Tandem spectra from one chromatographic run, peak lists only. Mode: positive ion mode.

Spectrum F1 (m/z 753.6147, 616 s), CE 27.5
[184.0737, 1000] / [86.0971, 52]

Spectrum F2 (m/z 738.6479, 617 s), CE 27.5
[184.0738, 1000] / [86.0971, 55]

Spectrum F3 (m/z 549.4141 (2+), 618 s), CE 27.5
[549.4140, 1000] / [355.2847, 477]
[377.2670, 267] / [383.3163, 262]
[405.2986, 159] / [133.0862, 143]
[89.0603, 137] / [95.0862, 135]
[85.1019, 111] / [81.0707, 108]
[155.1430, 102] / [127.1122, 91]
[109.1017, 86] / [97.1018, 65]
[83.0863, 54] / [123.1173, 52]
[135.1172, 51] / [87.0447, 49]
[121.1017, 49] / [177.1125, 46]
[96.9625, 45] / [96.9655, 39]

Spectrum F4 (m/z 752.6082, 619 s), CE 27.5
[184.0737, 1000] / [86.0971, 52]

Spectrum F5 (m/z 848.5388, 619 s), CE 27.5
[146.9821, 1000] / [597.4866, 859]
[86.0971, 376] / [721.4790, 312]
[575.5048, 290] / [780.5532, 191]
[96.9628, 48] / [207.0397, 46]
[81.0706, 46]

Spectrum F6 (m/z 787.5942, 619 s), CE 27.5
[184.0738, 1000] / [185.0772, 308]
[186.0780, 212] / [86.0971, 71]

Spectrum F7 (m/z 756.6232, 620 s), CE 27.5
[184.0738, 1000] / [185.0772, 289]
[186.0781, 199] / [86.0971, 67]

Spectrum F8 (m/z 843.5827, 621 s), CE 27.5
[146.9821, 1000] / [592.5305, 678]
[86.0971, 318] / [716.5228, 318]
[570.5483, 284] / [775.5963, 201]
[207.0396, 48]

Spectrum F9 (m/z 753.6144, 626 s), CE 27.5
[184.0738, 1000] / [86.0971, 49]

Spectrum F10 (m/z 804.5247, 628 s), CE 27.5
[184.0738, 1000] / [86.0971, 730]
[621.4868, 553] / [146.9821, 516]
[162.9560, 509] / [745.4634, 121]
[313.2744, 63] / [599.5053, 61]
[71.0737, 59] / [96.9622, 48]

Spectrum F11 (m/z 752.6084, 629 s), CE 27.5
[184.0737, 1000] / [86.0971, 56]

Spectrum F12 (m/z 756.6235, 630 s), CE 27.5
[184.0738, 1000] / [185.0772, 300]
[186.0780, 222] / [86.0971, 65]

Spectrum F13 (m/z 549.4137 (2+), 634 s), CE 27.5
[549.4136, 1000] / [355.2849, 477]
[377.2669, 320] / [383.3160, 206]
[133.0862, 138] / [405.2990, 131]
[89.0604, 124] / [155.1433, 123]
[127.1119, 88] / [81.0707, 87]
[95.0861, 86] / [85.1018, 85]
[96.9638, 65] / [83.0863, 60]
[135.1172, 55] / [177.1123, 53]
[109.1017, 50] / [121.1016, 41]
[137.1330, 39] / [97.1017, 37]
[216.9236, 29] / [262.1215, 27]

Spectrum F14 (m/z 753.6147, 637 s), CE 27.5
[184.0737, 1000] / [86.0971, 50]

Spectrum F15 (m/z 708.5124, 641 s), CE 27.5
[495.2670, 1000] / [551.3298, 722]
[607.3922, 318] / [439.2042, 149]
[555.3245, 107] / [611.3869, 97]
[663.4547, 61] / [55.0295, 57]
[667.4497, 56]

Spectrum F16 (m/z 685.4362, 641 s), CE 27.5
[685.4372, 1000] / [685.3148, 7]
[685.5599, 7] / [685.3392, 5]

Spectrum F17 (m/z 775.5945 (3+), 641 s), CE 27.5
[592.5305, 1000] / [716.5228, 562]
[775.5964, 403] / [570.5484, 393]
[355.0704, 91] / [356.0710, 71]
[184.0738, 55] / [474.2986, 44]
[359.0289, 43]

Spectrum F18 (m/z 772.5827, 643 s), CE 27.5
[184.0737, 1000] / [120.9666, 77]
[164.0086, 75] / [86.0971, 57]
[631.5073, 48]

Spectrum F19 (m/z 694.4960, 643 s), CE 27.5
[495.2669, 1000] / [551.3295, 810]
[607.3920, 353] / [439.2040, 170]
[611.3869, 123] / [555.3245, 110]
[184.0737, 78] / [667.4495, 71]
[663.4542, 71] / [55.0295, 55]

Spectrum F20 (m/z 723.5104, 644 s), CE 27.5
[60.0817, 1000] / [60.0565, 417]
[496.2705, 333] / [552.3337, 266]
[59.0613, 244] / [495.2668, 162]
[608.3957, 161] / [184.0738, 133]
[551.3293, 121] / [96.9653, 98]
[164.0086, 82] / [61.0849, 66]
[540.4760, 62] / [664.4592, 61]
[186.0782, 56] / [612.3880, 55]
[96.9619, 53] / [120.9665, 52]
[185.0772, 50] / [440.2059, 46]

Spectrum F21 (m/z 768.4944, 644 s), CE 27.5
[184.0735, 1000] / [86.0971, 63]

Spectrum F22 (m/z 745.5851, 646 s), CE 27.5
[184.0738, 1000] / [185.0772, 285]
[186.0780, 184] / [86.0971, 69]

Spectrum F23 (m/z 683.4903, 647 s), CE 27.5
[497.2735, 1000] / [498.2762, 852]
[554.3391, 811] / [553.3360, 467]
[610.4016, 428] / [496.2696, 346]
[96.9637, 167] / [609.3984, 158]
[441.2103, 141] / [614.3947, 132]
[442.2140, 129] / [558.3335, 116]
[666.4645, 95] / [557.3313, 85]
[670.4599, 75] / [552.3336, 73]
[613.3935, 68] / [440.2080, 62]
[57.0707, 54] / [495.2661, 43]

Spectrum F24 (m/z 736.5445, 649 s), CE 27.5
[74.0972, 1000] / [495.2672, 82]
[184.0738, 76] / [551.3299, 72]

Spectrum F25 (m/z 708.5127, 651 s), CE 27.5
[495.2672, 1000] / [551.3300, 822]
[607.3925, 383] / [439.2042, 139]
[663.4550, 84] / [611.3876, 60]
[555.3248, 60] / [55.0295, 58]

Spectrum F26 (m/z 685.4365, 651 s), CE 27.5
[685.4373, 1000] / [685.3144, 7]
[685.5601, 7] / [685.3392, 5]

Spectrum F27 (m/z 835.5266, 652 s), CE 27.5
[184.0738, 1000] / [748.4959, 148]
[173.0788, 117] / [185.0772, 107]
[86.0971, 66]

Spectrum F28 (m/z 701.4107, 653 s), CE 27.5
[701.4107, 1000] / [184.0738, 435]
[311.2591, 47] / [96.9648, 46]
[77.9346, 34] / [312.2620, 29]
[77.9322, 29] / [338.2783, 24]
[69.0707, 24] / [95.0861, 23]
[83.0862, 21] / [337.2742, 19]
[96.9620, 18] / [583.2613, 18]
[357.0415, 18] / [547.0538, 18]
[446.6794, 18]

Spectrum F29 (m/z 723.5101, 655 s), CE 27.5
[60.0565, 1000] / [60.0817, 942]
[496.2703, 396] / [59.0613, 355]
[552.3343, 302] / [184.0739, 187]
[495.2666, 183] / [551.3285, 171]
[608.3950, 166] / [96.9656, 161]
[96.9620, 130] / [556.3251, 98]
[164.0088, 87] / [540.4796, 80]
[120.9667, 77] / [95.0863, 61]
[668.4543, 61] / [185.0773, 60]
[186.0784, 52] / [681.0416, 52]
[61.0850, 52] / [85.0768, 49]

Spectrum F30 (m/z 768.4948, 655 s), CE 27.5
[184.0737, 1000] / [86.0971, 59]

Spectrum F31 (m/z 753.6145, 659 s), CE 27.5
[184.0737, 1000] / [86.0971, 52]

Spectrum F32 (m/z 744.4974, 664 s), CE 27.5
[184.0736, 1000] / [86.0970, 53]

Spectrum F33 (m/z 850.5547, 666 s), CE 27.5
[146.9820, 1000] / [599.5023, 676]
[577.5202, 335] / [723.4947, 311]
[86.0971, 306] / [782.5688, 202]
[207.0397, 47] / [467.2546, 42]

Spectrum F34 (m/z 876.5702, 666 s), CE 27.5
[146.9821, 1000] / [625.5181, 838]
[86.0971, 350] / [603.5361, 303]
[749.5106, 302] / [808.5843, 188]
[467.2543, 68] / [207.0396, 49]

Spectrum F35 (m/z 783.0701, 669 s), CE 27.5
[146.9820, 1000] / [86.0971, 313]
[599.5021, 267] / [577.5203, 161]
[184.0737, 133] / [600.5055, 80]
[723.4944, 54] / [578.5237, 51]
[95.0861, 46]

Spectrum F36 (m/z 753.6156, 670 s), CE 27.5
[184.0737, 1000] / [86.0971, 50]

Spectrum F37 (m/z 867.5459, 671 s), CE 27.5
[146.9821, 1000] / [599.5024, 669]
[723.4950, 355] / [86.0972, 324]
[577.5207, 276] / [782.5685, 265]
[162.9561, 53] / [207.0398, 47]

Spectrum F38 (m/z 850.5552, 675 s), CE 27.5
[146.9821, 1000] / [599.5023, 673]
[86.0971, 333] / [577.5203, 313]
[723.4948, 275] / [782.5682, 193]
[207.0397, 47]

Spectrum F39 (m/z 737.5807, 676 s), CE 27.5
[184.0738, 1000] / [185.0771, 372]
[186.0780, 265] / [86.0971, 54]

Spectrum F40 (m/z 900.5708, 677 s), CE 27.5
[649.5178, 1000] / [146.9821, 536]
[86.0971, 295] / [773.5103, 245]
[832.5835, 113] / [627.5351, 89]
[341.3054, 80]

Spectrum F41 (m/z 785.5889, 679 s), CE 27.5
[184.0738, 1000] / [146.9821, 130]
[185.0771, 115] / [86.0971, 104]

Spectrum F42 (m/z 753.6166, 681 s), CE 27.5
[184.0737, 1000] / [570.5229, 98]
[86.0971, 88]

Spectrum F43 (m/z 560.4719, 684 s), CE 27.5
[96.9652, 1000] / [288.9225, 944]
[269.2480, 858] / [220.9351, 593]
[96.9619, 480] / [83.0863, 436]
[542.4930, 435] / [143.0166, 425]
[90.9774, 402] / [102.0920, 359]
[404.0441, 321] / [210.1656, 317]
[357.1477, 314] / [275.7338, 310]

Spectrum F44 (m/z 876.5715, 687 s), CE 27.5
[146.9821, 1000] / [625.5181, 835]
[86.0972, 354] / [749.5103, 296]
[603.5359, 275] / [808.5846, 191]
[207.0397, 51] / [95.0861, 41]

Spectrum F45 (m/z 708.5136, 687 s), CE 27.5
[495.2669, 1000] / [551.3298, 753]
[607.3923, 313] / [184.0740, 170]
[439.2047, 143] / [611.3875, 126]
[555.3259, 119] / [667.4503, 70]
[663.4551, 61] / [185.0774, 50]
[55.0297, 42] / [57.0708, 40]

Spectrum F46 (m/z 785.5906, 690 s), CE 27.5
[184.0738, 1000] / [185.0771, 126]
[86.0971, 78] / [146.9820, 76]

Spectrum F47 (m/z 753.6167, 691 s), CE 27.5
[184.0737, 1000] / [570.5231, 82]
[86.0971, 70]

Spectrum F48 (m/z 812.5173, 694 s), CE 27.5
[184.0737, 1000] / [812.5188, 217]
[185.0771, 100] / [167.9800, 73]
[86.0971, 55] / [528.2473, 53]
[463.2230, 48]

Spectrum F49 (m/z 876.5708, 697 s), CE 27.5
[146.9821, 1000] / [625.5178, 894]
[86.0971, 347] / [749.5102, 325]
[603.5358, 290] / [808.5836, 217]
[207.0397, 41] / [465.2382, 41]

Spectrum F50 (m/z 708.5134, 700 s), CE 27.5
[495.2671, 1000] / [551.3299, 784]
[607.3925, 358] / [439.2047, 140]
[184.0738, 134] / [611.3870, 102]
[555.3243, 99] / [667.4500, 78]
[663.4567, 69] / [300.8957, 55]
[55.0297, 44] / [232.9085, 41]

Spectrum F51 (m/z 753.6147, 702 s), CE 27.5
[184.0737, 1000] / [86.0971, 51]
[390.3090, 47]

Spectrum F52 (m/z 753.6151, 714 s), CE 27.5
[184.0737, 1000] / [86.0971, 53]

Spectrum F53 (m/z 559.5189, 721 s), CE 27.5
[559.5190, 1000] / [96.9634, 8]

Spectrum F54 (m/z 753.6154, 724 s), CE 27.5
[184.0738, 1000] / [86.0971, 55]

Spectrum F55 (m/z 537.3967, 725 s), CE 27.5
[282.2797, 1000] / [281.2957, 245]
[299.3062, 224] / [537.3960, 82]
[254.2482, 48] / [310.3109, 43]

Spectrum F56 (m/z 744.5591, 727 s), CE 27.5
[184.0737, 1000] / [86.0971, 56]

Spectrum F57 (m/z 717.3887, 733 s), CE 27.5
[184.0738, 1000] / [96.9647, 134]
[185.0775, 112] / [86.0972, 56]
[96.9613, 43]

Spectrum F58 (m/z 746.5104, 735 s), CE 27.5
[184.0737, 1000] / [86.0971, 48]

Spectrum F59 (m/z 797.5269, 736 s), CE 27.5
[184.0738, 1000] / [797.5272, 260]
[185.0771, 95] / [167.9801, 86]
[86.0971, 57]

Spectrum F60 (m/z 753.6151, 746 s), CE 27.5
[184.0738, 1000] / [86.0972, 50]

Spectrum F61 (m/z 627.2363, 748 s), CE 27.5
[239.0955, 1000] / [225.0434, 750]
[240.0954, 688] / [241.0918, 638]
[226.0430, 456] / [167.0558, 439]
[227.0397, 415] / [91.0580, 361]
[300.0625, 339] / [301.0591, 305]
[299.0623, 234] / [209.1030, 232]
[96.9642, 191] / [242.0921, 190]
[285.1010, 185] / [281.1422, 183]
[296.1042, 180] / [221.0848, 179]
[302.0597, 165] / [169.0525, 147]
[226.9518, 138] / [73.0475, 134]

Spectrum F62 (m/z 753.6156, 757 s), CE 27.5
[184.0738, 1000] / [86.0971, 45]

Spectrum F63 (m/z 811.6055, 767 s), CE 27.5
[184.0737, 1000] / [86.0971, 87]
[146.9820, 76]

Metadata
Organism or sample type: Homo sapiens
Instrument: Thermo Q Exactive Orbitrap
Study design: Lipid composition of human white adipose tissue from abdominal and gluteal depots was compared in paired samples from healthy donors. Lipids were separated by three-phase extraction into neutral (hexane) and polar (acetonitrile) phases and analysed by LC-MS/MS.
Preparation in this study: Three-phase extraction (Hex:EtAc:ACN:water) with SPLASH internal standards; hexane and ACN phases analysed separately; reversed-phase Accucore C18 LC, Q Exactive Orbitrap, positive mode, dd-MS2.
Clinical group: healthy
Extract: acetonitrile phase (polar lipids)
Material: adipose tissue
This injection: extraction phase: ACN
Dataset: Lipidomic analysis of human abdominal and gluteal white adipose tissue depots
